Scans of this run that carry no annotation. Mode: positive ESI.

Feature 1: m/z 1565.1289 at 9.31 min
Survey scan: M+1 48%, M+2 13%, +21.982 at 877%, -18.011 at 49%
125.000  39; 184.074  1000; 185.077  137; 186.078  43; 782.566  22

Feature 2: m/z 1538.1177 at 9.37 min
125.000  34; 184.074  1000; 756.555  30; 782.570  37

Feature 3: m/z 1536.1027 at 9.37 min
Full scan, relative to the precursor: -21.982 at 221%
125.000  36; 184.074  1000; 198.090  21; 756.556  31; 780.556  34

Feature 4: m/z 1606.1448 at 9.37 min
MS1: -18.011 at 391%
125.000  38; 184.074  1000; 756.552  25; 850.597  27

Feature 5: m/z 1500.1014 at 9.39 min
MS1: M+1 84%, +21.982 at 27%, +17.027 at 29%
125.000  29; 184.074  1000; 744.555  25; 756.554  22

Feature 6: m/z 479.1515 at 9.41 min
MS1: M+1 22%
97.011  1000; 479.152  74

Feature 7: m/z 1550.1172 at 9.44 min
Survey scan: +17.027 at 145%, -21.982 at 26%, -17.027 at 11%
125.000  30; 184.074  1000; 198.089  36; 500.314  30; 782.567  21

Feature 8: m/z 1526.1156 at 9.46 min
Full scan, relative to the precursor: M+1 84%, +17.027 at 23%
125.000  29; 184.074  1000; 185.077  34; 744.558  28; 782.568  28

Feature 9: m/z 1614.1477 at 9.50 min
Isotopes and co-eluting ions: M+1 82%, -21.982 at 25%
125.000  32; 184.074  1000; 185.077  33

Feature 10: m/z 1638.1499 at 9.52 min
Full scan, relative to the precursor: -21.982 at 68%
125.000  38; 184.074  1000; 806.570  31; 832.587  30

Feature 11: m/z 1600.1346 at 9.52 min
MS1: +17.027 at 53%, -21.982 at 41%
125.000  34; 184.074  1000; 794.572  27; 806.568  26

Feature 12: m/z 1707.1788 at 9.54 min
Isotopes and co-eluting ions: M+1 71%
125.000  39; 184.074  1000; 185.077  52

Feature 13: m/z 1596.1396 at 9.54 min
125.000  32; 184.074  1000; 790.577  39; 806.567  23

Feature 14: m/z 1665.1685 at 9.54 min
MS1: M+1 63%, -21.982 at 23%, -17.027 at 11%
125.000  44; 184.074  1000; 185.077  51; 832.588  28; 833.589  25

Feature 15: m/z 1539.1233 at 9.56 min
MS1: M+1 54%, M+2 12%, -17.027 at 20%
125.000  33; 184.074  1000; 185.077  64

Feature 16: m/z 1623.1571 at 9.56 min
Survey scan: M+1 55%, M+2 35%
125.000  44; 184.074  1000; 185.077  60; 198.090  24; 790.574  21

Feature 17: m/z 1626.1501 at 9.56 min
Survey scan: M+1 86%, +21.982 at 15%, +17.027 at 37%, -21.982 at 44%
125.000  35; 184.074  1000; 185.077  22; 198.089  22; 794.572  25; 832.586  23

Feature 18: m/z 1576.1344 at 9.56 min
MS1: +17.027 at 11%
125.000  38; 184.074  1000

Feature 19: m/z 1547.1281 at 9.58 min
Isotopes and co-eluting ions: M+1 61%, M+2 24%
125.000  38; 184.074  1000; 185.077  60

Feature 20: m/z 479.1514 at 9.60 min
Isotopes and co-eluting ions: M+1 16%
86.097  22; 97.011  1000; 479.152  76

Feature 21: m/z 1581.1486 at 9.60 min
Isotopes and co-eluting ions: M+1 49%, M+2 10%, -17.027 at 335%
125.000  42; 184.074  1000; 185.077  57; 790.576  25; 791.577  26

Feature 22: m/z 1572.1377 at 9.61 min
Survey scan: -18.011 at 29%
125.000  37; 184.074  1000; 790.578  25

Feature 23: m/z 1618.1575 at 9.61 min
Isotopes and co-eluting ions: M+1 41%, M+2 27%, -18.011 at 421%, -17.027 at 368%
125.000  45; 184.074  1000; 185.077  172; 186.078  97; 198.089  39; 623.504  33; 629.512  122; 753.497  40; 812.578  81

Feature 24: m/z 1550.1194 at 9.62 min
125.000  32; 184.074  1000; 744.555  26; 806.571  32

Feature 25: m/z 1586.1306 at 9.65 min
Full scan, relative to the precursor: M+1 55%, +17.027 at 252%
125.000  43; 184.074  1000; 185.077  45

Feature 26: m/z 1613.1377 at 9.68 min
125.000  42; 184.074  1000; 185.077  54; 806.568  35; 807.576  32

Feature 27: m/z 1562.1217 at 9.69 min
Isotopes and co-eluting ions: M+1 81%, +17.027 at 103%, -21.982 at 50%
125.000  31; 184.074  1000; 185.077  28; 756.558  23; 806.573  26

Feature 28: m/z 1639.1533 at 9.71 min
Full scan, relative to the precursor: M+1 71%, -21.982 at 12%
125.000  38; 184.074  1000; 185.077  52

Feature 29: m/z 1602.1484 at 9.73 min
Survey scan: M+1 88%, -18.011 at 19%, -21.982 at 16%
125.000  37; 184.074  1000; 185.077  28; 770.572  23; 832.587  25

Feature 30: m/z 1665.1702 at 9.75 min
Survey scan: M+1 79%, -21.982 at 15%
125.000  43; 184.074  1000; 185.077  53

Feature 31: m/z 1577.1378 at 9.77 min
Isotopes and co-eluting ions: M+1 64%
125.000  42; 184.074  1000; 185.077  67

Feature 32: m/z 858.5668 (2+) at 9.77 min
86.097  70; 125.000  30; 184.074  1000

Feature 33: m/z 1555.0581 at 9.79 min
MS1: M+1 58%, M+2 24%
107.086  65; 109.102  76; 117.070  74; 119.086  92; 121.102  58; 123.117  41; 131.086  92; 133.101  56; 135.117  56; 143.086  42; 145.102  52; 159.117  44; 184.074  691; 185.077  76; 313.274  49; 339.289  44; 354.282  40; 385.275  42; 623.505  935; 624.508  780; 649.520  1000; 650.524  928

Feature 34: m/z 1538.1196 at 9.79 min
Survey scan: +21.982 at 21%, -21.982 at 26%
125.000  30; 184.074  1000

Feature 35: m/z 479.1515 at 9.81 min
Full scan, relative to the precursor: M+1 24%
97.011  1000; 479.151  70

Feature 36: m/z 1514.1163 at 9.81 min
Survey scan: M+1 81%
125.000  28; 184.074  1000; 185.077  26

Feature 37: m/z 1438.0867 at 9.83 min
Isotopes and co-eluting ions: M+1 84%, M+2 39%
125.000  26; 184.074  1000; 706.540  38; 732.553  41

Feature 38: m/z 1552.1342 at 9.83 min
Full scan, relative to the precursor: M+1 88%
125.000  32; 184.074  1000; 732.554  22; 820.580  22

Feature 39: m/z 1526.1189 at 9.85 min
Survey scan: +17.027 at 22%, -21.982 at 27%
125.000  32; 184.074  1000; 185.078  25; 706.538  24; 820.589  27

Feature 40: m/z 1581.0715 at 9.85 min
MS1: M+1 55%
109.102  40; 117.070  38; 119.086  44; 121.102  46; 125.000  48; 131.086  51; 133.101  28; 135.117  32; 145.101  27; 149.133  20; 159.117  20; 184.074  1000; 185.077  149; 186.078  39; 265.253  33; 339.290  40; 354.280  27; 649.520  820; 650.523  693

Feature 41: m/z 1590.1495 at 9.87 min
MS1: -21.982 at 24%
125.000  39; 184.074  1000; 782.566  23; 808.584  22

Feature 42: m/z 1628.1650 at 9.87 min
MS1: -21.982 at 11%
125.000  35; 184.074  1000; 808.588  31; 820.586  34

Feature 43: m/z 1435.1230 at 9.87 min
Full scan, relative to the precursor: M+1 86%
125.000  32; 184.074  1000; 732.555  32

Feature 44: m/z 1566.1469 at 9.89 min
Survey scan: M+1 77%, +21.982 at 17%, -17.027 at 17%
125.000  32; 184.074  1000; 185.077  44

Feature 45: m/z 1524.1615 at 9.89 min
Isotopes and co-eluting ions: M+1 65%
125.000  32; 184.074  1000; 185.077  45

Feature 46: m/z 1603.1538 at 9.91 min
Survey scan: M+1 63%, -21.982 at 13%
125.000  40; 184.074  1000; 185.077  59

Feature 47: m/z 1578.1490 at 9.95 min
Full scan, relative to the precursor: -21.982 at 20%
125.000  33; 184.074  1000; 758.570  30; 820.587  39

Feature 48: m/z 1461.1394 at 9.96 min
125.000  28; 184.074  1000; 758.571  33

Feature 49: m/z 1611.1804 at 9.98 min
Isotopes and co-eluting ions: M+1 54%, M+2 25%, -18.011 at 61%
125.000  36; 184.074  1000; 185.077  56

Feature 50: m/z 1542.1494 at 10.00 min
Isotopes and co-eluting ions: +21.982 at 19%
125.000  34; 184.074  1000; 758.569  38; 784.585  41

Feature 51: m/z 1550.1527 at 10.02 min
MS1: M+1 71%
125.000  36; 184.074  1000; 185.077  56; 758.570  21; 792.592  39

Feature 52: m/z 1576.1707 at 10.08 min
125.000  32; 184.074  1000; 792.590  33

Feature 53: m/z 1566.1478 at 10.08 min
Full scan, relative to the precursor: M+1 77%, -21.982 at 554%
125.000  32; 184.074  1000; 185.077  26; 758.570  30; 808.581  25

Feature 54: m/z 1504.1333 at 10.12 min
125.000  31; 184.074  1000; 720.552  27; 784.589  26

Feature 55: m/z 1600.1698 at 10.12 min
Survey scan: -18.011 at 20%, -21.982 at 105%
125.000  38; 184.074  1000; 792.591  40; 808.585  21

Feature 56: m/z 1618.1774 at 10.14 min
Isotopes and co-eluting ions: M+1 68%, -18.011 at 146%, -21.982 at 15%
125.000  41; 184.074  1000; 185.077  56

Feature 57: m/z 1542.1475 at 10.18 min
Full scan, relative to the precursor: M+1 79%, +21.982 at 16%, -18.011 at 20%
125.000  33; 184.074  1000; 185.077  44

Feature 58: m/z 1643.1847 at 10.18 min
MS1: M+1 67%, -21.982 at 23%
125.000  38; 184.074  1000; 185.077  56

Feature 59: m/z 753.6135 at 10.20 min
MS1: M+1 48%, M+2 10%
86.097  58; 125.000  25; 184.074  1000

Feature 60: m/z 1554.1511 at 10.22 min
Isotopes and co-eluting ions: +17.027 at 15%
125.000  32; 184.074  1000; 746.570  20; 808.586  27

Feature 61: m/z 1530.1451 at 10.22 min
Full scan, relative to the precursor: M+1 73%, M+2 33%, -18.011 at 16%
125.000  29; 184.074  1000; 185.077  48

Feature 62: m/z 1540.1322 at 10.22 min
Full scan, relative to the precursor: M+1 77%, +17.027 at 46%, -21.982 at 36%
125.000  31; 184.074  1000; 185.077  26; 732.555  29; 808.586  25

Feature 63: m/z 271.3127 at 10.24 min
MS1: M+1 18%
67.055  5; 82.066  37; 217.819  6; 271.313  1000

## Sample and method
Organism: Danio rerio
MS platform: Thermo Q Exactive HF-X Orbitrap
Method: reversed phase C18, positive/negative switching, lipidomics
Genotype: wild type
Material: muscle
Time: 4 weeks
Run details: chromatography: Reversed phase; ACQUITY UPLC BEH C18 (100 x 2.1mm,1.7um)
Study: Lipidomics of Tango2 Deficient and Wildtype Zebrafish Muscle Tissue
